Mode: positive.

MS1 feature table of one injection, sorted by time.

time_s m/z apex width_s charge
957 652.659 5.9e1 4 -
957 541.542 5.9e1 12 -
957 468.403 1.7e2 3 -
957 586.502 1.6e2 5 -
957 567.544 1.4e2 5 -
957 515.417 1.4e2 16 -
957 411.350 1.3e2 31 -
957 702.524 1.1e2 3 -
957 616.564 1.1e2 6 -
957 409.338 1.1e2 6 -
957 498.490 1.0e2 10 -
957 673.567 9.0e1 6 -
957 391.281 8.9e1 10 -
957 575.405 7.5e1 3 -
957 413.365 5.8e1 6 -
957 282.273 4.8e1 6 -
957 927.224 3.5e1 5 -
958 632.579 1.2e2 4 -
958 539.409 7.1e1 17 -
958 652.535 7.0e1 4 -
958 336.293 5.4e1 6 -
958 368.304 5.4e1 4 -
958 583.594 4.8e1 6 -
958 112.515 4.2e1 10 -
958 804.608 3.4e1 4 -
958 504.427 1.3e2 20 -
958 569.451 1.2e2 6 -
958 425.360 1.2e2 4 -
958 397.329 9.3e1 6 -
958 581.565 9.2e1 5 -
958 567.447 9.0e1 6 -
958 641.531 8.8e1 7 -
958 676.654 8.0e1 8 -
958 500.396 7.9e1 7 -
958 671.563 7.7e1 5 -
958 595.582 7.7e1 3 -
958 417.304 5.5e1 9 -
958 341.271 5.1e1 5 -
958 695.573 4.8e1 4 -
959 620.588 1.6e2 27 -
959 351.264 6.4e1 6 -
959 660.496 6.3e1 4 -
959 533.363 6.3e1 4 -
959 700.659 4.4e1 4 -
959 439.378 1.1e2 8 -
959 481.330 5.8e1 4 -
959 569.572 5.1e1 3 -
960 537.497 1.7e2 5 -
960 630.573 1.1e2 4 -
960 462.383 9.1e1 16 -
960 674.640 8.5e1 7 -
960 692.650 6.5e1 4 -
960 696.596 5.9e1 11 -
960 383.320 5.1e1 13 -
960 322.289 3.8e1 4 -
960 772.601 3.4e1 5 -
961 501.399 1.6e2 55 -
961 485.378 1.5e2 4 -
961 658.500 1.4e2 3 -
961 555.448 1.1e2 4 -
961 422.354 9.8e1 32 -
961 611.510 9.6e1 6 -
961 588.524 1.7e2 5 -
961 476.389 1.1e2 5 -
961 636.621 1.1e2 5 -
961 610.512 7.3e1 5 -
961 688.526 6.3e1 3 -
961 273.162 6.2e1 27 -
961 387.265 6.0e1 9 -
961 584.597 4.9e1 11 -
962 615.495 1.6e2 4 -
962 603.520 1.6e2 6 -
962 513.411 1.4e2 8 -
962 452.385 1.2e2 4 -
962 353.281 9.9e1 31 -
962 486.382 8.3e1 2 -
962 375.262 7.6e1 26 -
962 674.504 5.9e1 6 -
962 412.364 5.8e1 13 -
962 195.118 3.2e1 7 -
962 481.432 1.4e2 3 -
962 556.436 1.3e2 2 -
962 476.399 1.1e2 18 -
962 366.308 1.0e2 58 -
962 728.579 5.7e1 6 -
962 284.909 5.2e1 10 -
962 680.687 4.5e1 4 -
963 519.451 1.6e2 3 -
963 632.595 1.2e2 7 -
963 634.599 1.2e2 3 -
963 363.270 1.1e2 13 -
963 664.644 8.6e1 5 -
963 644.596 8.0e1 7 -
963 673.535 6.8e1 7 -
963 352.293 5.8e1 18 -
963 559.467 1.7e2 9 -
963 468.404 1.7e2 3 -
963 601.499 1.6e2 13 -
963 433.341 1.6e2 136 -
963 584.475 1.2e2 6 -
963 553.533 1.1e2 6 -
963 554.444 1.0e2 7 -
963 434.347 8.0e1 7 -
964 485.373 1.7e2 9 -
964 478.411 1.2e2 6 -
964 613.509 1.2e2 14 -
964 436.367 1.1e2 11 -
964 654.553 8.3e1 7 -
964 472.363 6.2e1 10 -
964 394.331 5.9e1 19 -
964 556.564 5.8e1 3 -
964 593.555 1.4e2 5 -
964 681.435 1.3e2 5 1
964 457.341 1.2e2 35 1
964 581.475 1.2e2 9 -
964 502.410 9.6e1 12 -
964 623.514 8.1e1 4 -
964 313.229 6.5e1 11 -
964 711.584 6.3e1 4 -
964 291.246 6.0e1 18 -
964 542.552 6.0e1 7 -
964 666.676 5.9e1 5 -
964 702.684 4.9e1 4 -
964 293.282 4.8e1 5 -
964 499.497 4.2e1 6 -
964 339.272 3.8e1 4 -
964 361.244 3.2e1 6 -
965 551.508 1.7e2 6 -
965 622.604 1.4e2 16 -
965 650.633 1.1e2 3 -
965 497.462 1.1e2 6 -
965 462.379 1.0e2 19 -
965 698.600 8.7e1 8 -
965 394.337 6.5e1 5 -
965 513.509 6.3e1 4 -
965 456.430 6.0e1 7 -
965 349.274 5.3e1 5 -
965 570.580 4.2e1 3 -
965 706.611 3.6e1 3 -
966 591.540 1.3e2 5 -
966 575.512 1.3e2 7 -
966 636.611 1.2e2 7 -
966 659.525 1.1e2 3 -
966 657.540 1.0e2 13 -
966 627.518 1.0e2 5 -
966 664.658 8.5e1 5 -
966 486.382 7.7e1 7 -
966 373.247 4.1e1 4 -
966 486.491 3.7e1 3 -
966 453.396 1.5e2 47 -
966 427.380 1.3e2 13 -
966 553.409 1.2e2 4 -
966 579.552 1.2e2 7 -
966 497.369 7.5e1 9 -
966 688.652 7.1e1 14 -
966 791.584 4.9e1 3 -
967 425.365 1.4e2 30 -
967 605.564 1.1e2 7 -
967 646.608 1.1e2 15 -
967 596.595 1.0e2 9 -
967 395.335 6.1e1 13 -
967 718.512 3.6e1 6 -
967 282.274 3.3e1 5 -
967 618.574 1.6e2 12 -
967 634.607 1.3e2 4 -
967 541.425 1.1e2 4 -
967 660.623 1.1e2 50 -
967 313.234 6.1e1 5 -
967 707.484 5.4e1 4 -
967 402.288 5.3e1 24 -
967 610.179 4.7e1 7 -
967 527.532 3.8e1 4 -
967 804.594 3.6e1 4 -
968 526.421 1.7e2 68 -
968 565.530 1.4e2 4 -
968 613.497 1.3e2 8 -
968 636.498 5.5e1 3 -
968 688.498 4.1e1 5 -
968 382.328 4.1e1 4 -
968 546.480 1.6e2 9 -
968 473.364 1.5e2 29 -
968 609.593 7.9e1 4 -
968 685.560 7.7e1 2 -
968 744.569 5.7e1 6 -
968 528.542 5.0e1 7 -
969 443.329 1.3e2 48 -
969 335.269 1.2e2 7 -
969 630.577 1.0e2 5 -
969 450.377 9.9e1 9 -
969 498.490 8.9e1 19 -
969 407.324 8.3e1 14 -
969 699.586 8.2e1 11 -
969 495.445 1.5e2 42 -
969 642.552 1.1e2 7 -
969 595.488 1.1e2 5 -
969 409.344 1.1e2 16 -
969 698.584 1.0e2 8 -
969 671.553 9.5e1 5 -
969 568.463 9.4e1 13 -
969 746.555 9.3e1 17 -
969 638.628 9.0e1 4 -
969 458.345 5.6e1 10 -
969 243.882 5.4e1 10 -
969 742.599 5.3e1 3 -
969 611.619 4.4e1 8 -
970 542.432 1.5e2 15 -
970 513.403 1.5e2 8 -
970 357.254 1.3e2 22 -
970 450.384 1.0e2 13 -
970 483.447 9.7e1 4 -
970 483.363 9.4e1 5 -
970 697.570 8.6e1 5 -
970 604.560 1.7e2 16 -
970 487.377 1.7e2 27 -
970 481.429 1.4e2 28 -
970 377.285 1.3e2 22 -
970 478.413 1.1e2 5 -
970 626.540 1.0e2 4 -
970 511.490 1.0e2 6 -
970 589.530 9.8e1 3 -
970 675.524 7.4e1 3 -
970 565.437 7.2e1 3 -
970 387.260 5.6e1 15 -
970 195.120 3.3e1 18 -
971 613.507 1.4e2 7 -
971 544.458 1.2e2 17 -
971 643.528 1.0e2 4 -
971 716.560 7.6e1 4 -
971 355.292 7.3e1 5 -
971 149.021 6.1e1 26 -
971 470.353 4.2e1 6 -
971 411.350 1.3e2 9 -
971 488.388 9.9e1 13 -
971 460.366 7.7e1 8 -
971 619.585 7.5e1 10 -
971 102.087 7.0e1 5 -
971 751.506 5.0e1 4 -
972 494.449 1.5e2 22 -
972 648.617 1.3e2 18 -
972 448.367 1.1e2 12 -
972 474.374 8.2e1 14 -
972 662.642 7.6e1 6 -
972 403.292 6.4e1 8 -
972 358.259 4.2e1 8 -
972 383.319 3.9e1 5 -
972 512.406 1.5e2 9 -
972 549.494 1.5e2 5 -
972 622.610 1.4e2 6 -
972 616.558 1.1e2 9 -
972 511.387 8.8e1 12 -
972 355.286 7.7e1 13 -
972 679.563 6.4e1 4 -
972 313.227 6.1e1 3 -
972 368.302 5.5e1 10 -
973 493.433 1.7e2 21 -
973 599.492 1.6e2 8 -
973 602.539 1.6e2 28 -
973 527.423 1.5e2 41 -
973 631.515 1.5e2 4 -
973 525.499 1.4e2 14 -
973 365.280 1.1e2 39 -
973 595.586 9.3e1 6 -
973 486.391 7.0e1 4 -
973 541.541 5.4e1 5 -
973 186.976 4.1e1 5 -
973 605.539 1.6e2 12 -
973 513.410 1.5e2 5 -
973 452.394 1.4e2 6 -
973 581.561 1.1e2 14 -
973 367.299 1.0e2 24 -
973 514.414 9.7e1 5 -
973 497.469 8.9e1 5 -
973 413.362 6.7e1 6 -
973 542.548 6.2e1 13 -
973 327.254 3.4e1 8 -
974 634.598 1.7e2 4 -
974 585.479 1.5e2 17 -
974 633.544 1.4e2 5 -
974 598.497 1.3e2 4 -
974 411.356 1.2e2 5 -
974 380.314 1.0e2 17 -
974 464.400 9.7e1 2 -
974 319.291 9.2e1 5 -
974 393.306 8.6e1 5 -
974 684.555 7.8e1 4 -
974 678.660 7.6e1 12 -
974 354.279 6.1e1 6 -
974 740.632 5.7e1 4 -
974 496.466 1.4e2 3 -
974 584.484 1.4e2 6 -
974 512.508 1.1e2 12 -
974 639.531 8.7e1 5 -
974 698.594 8.4e1 5 -
974 582.475 8.3e1 5 -
974 417.306 6.8e1 3 -
975 517.422 1.7e2 4 -
975 546.469 1.5e2 11 -
975 424.358 1.5e2 87 -
975 632.584 1.5e2 4 -
975 377.286 1.2e2 21 -
975 664.650 8.3e1 10 -
975 742.613 6.5e1 9 -
975 481.333 5.5e1 5 -
975 527.530 3.8e1 5 -
975 441.363 1.6e2 5 -
975 532.452 1.6e2 7 -
975 437.367 1.6e2 4 -
975 559.475 1.4e2 5 -
975 641.525 1.3e2 13 -
975 504.424 1.2e2 56 -
975 652.566 1.2e2 5 -
975 595.492 1.2e2 6 -
975 567.548 1.1e2 9 -
975 640.566 9.9e1 5 -
975 353.277 8.2e1 7 -
975 363.271 7.5e1 3 -
975 472.355 5.8e1 6 -
975 555.558 5.8e1 5 -
975 569.572 5.4e1 9 -
975 702.672 4.8e1 10 -
975 528.543 4.4e1 8 -
976 509.467 1.6e2 5 -
976 568.560 1.6e2 11 -
976 534.480 1.6e2 6 -
976 626.530 1.4e2 6 -
976 579.544 1.3e2 7 -
976 541.434 1.3e2 11 -
976 367.298 1.1e2 29 -
976 655.535 1.1e2 18 -
976 654.562 9.6e1 7 -
976 389.278 8.3e1 31 -
976 711.597 7.4e1 4 -
976 394.332 6.7e1 7 -
976 405.315 5.9e1 4 -
976 557.447 1.7e2 4 -
976 560.489 1.7e2 9 -
976 658.506 1.4e2 12 -
976 506.446 1.3e2 17 -
976 642.549 1.3e2 6 -
976 698.588 1.0e2 14 -
976 541.427 9.4e1 7 -
976 685.550 8.2e1 4 -
976 146.979 6.9e1 83 -
976 403.296 6.5e1 3 -
976 707.488 5.2e1 4 -
976 751.521 4.2e1 2 -
977 587.484 1.6e2 17 -
977 557.455 1.6e2 14 -
977 542.427 1.5e2 14 -
977 620.581 1.4e2 10 -
977 651.566 1.3e2 4 -
977 629.508 1.1e2 4 -
977 616.455 9.8e1 6 -
977 637.528 9.7e1 6 -
977 610.606 9.7e1 9 -
977 426.378 8.4e1 5 -
977 434.347 7.7e1 6 -
977 690.671 6.5e1 7 -
977 444.341 6.2e1 4 -
977 349.274 6.2e1 9 -
977 556.568 6.0e1 7 -
977 744.576 5.5e1 7 -
977 704.687 5.0e1 9 -
977 515.414 1.5e2 13 -
977 568.454 9.5e1 3 -
977 412.368 7.2e1 10 -
977 790.587 6.2e1 4 -
978 532.461 1.3e2 10 -
978 525.497 1.3e2 11 -
978 540.531 1.3e2 19 -
978 411.351 1.1e2 7 -
978 641.524 1.1e2 13 -
978 636.625 9.9e1 10 -
978 488.388 9.0e1 3 -
978 677.653 6.4e1 5 -
978 713.584 6.1e1 5 -
978 341.280 5.5e1 4 -
978 741.603 5.4e1 6 -
978 484.488 4.5e1 5 -
978 556.443 1.5e2 21 -
978 518.446 1.2e2 9 -
978 439.380 1.2e2 21 -
978 357.256 1.1e2 14 -
978 629.188 1.1e2 3 -
978 593.568 1.0e2 7 -
978 544.458 1.0e2 8 -
978 644.589 8.5e1 8 -
978 413.371 7.4e1 6 -
978 749.573 5.5e1 5 -
978 378.290 5.4e1 11 -
978 679.434 4.2e1 3 -
978 500.503 4.0e1 6 -
979 594.576 1.7e2 11 -
979 617.520 1.4e2 6 -
979 452.390 1.3e2 10 -
979 511.473 1.3e2 5 -
979 569.469 1.2e2 9 -
979 448.363 1.1e2 14 -
979 673.568 8.9e1 4 -
979 393.311 8.7e1 21 -
